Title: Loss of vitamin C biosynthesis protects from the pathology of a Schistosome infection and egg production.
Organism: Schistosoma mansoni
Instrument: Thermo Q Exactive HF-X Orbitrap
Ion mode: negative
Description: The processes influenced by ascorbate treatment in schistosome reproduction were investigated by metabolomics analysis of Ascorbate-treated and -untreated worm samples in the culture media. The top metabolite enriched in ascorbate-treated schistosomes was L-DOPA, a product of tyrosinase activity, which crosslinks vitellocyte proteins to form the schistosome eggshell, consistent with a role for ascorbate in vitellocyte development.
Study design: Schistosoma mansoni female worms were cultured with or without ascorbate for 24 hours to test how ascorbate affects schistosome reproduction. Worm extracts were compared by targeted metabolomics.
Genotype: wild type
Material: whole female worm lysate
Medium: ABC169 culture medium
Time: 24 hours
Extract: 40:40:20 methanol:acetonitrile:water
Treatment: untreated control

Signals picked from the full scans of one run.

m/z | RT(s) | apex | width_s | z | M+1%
238.055 | 344 | 5.7e5 | 6 | - | -
236.134 | 344 | 5.5e5 | 6 | - | -
513.146 | 345 | 2.7e6 | 10 | - | -
79.957 | 345 | 1.8e6 | 9 | - | -
128.063 | 345 | 1.5e6 | 8 | - | -
128.038 | 345 | 7.7e5 | 8 | - | -
193.065 | 345 | 4.2e5 | 9 | - | -
427.139 | 346 | 2.5e6 | 7 | 1 | 21
189.088 | 346 | 1.7e6 | 7 | - | -
146.046 | 346 | 1.5e6 | 12 | - | -
189.045 | 346 | 1.5e6 | 14 | 1 | 15
128.038 | 346 | 1.2e6 | 6 | - | -
333.063 | 346 | 1.1e6 | 8 | - | -
130.039 | 346 | 8.7e5 | 10 | - | -
137.024 | 346 | 7.6e5 | 10 | - | -
189.035 | 346 | 6.9e5 | 7 | - | -
389.125 | 346 | 4.3e5 | 9 | - | -
199.170 | 346 | 3.9e5 | 9 | - | -
137.036 | 346 | 3.1e5 | 11 | - | -
87.010 | 346 | 2.9e5 | 9 | - | -
166.009 | 346 | 2.8e5 | 9 | - | -
129.032 | 346 | 2.5e5 | 9 | - | -
203.086 | 346 | 2.4e5 | 9 | - | -
152.002 | 346 | 2.1e5 | 10 | - | -
75.009 | 347 | 1.4e6 | 10 | - | -
273.042 | 347 | 1.4e6 | 6 | - | -
124.991 | 347 | 3.9e5 | 9 | - | -
303.053 | 349 | 2.8e6 | 5 | - | -
137.986 | 349 | 2.1e6 | 5 | - | -
170.997 | 349 | 1.2e6 | 8 | - | -
448.179 | 349 | 1.2e6 | 11 | - | -
205.083 | 349 | 6.7e5 | 17 | - | -
215.037 | 349 | 6.4e5 | 6 | - | -
216.071 | 349 | 5.6e5 | 17 | - | -
514.149 | 349 | 5.3e5 | 16 | - | -
116.050 | 349 | 4.6e5 | 12 | - | -
152.996 | 349 | 4.3e5 | 9 | - | -
144.030 | 350 | 1.5e6 | 7 | - | -
134.895 | 350 | 1.2e6 | 16 | - | -
152.886 | 350 | 9.5e5 | 6 | 1 | 16
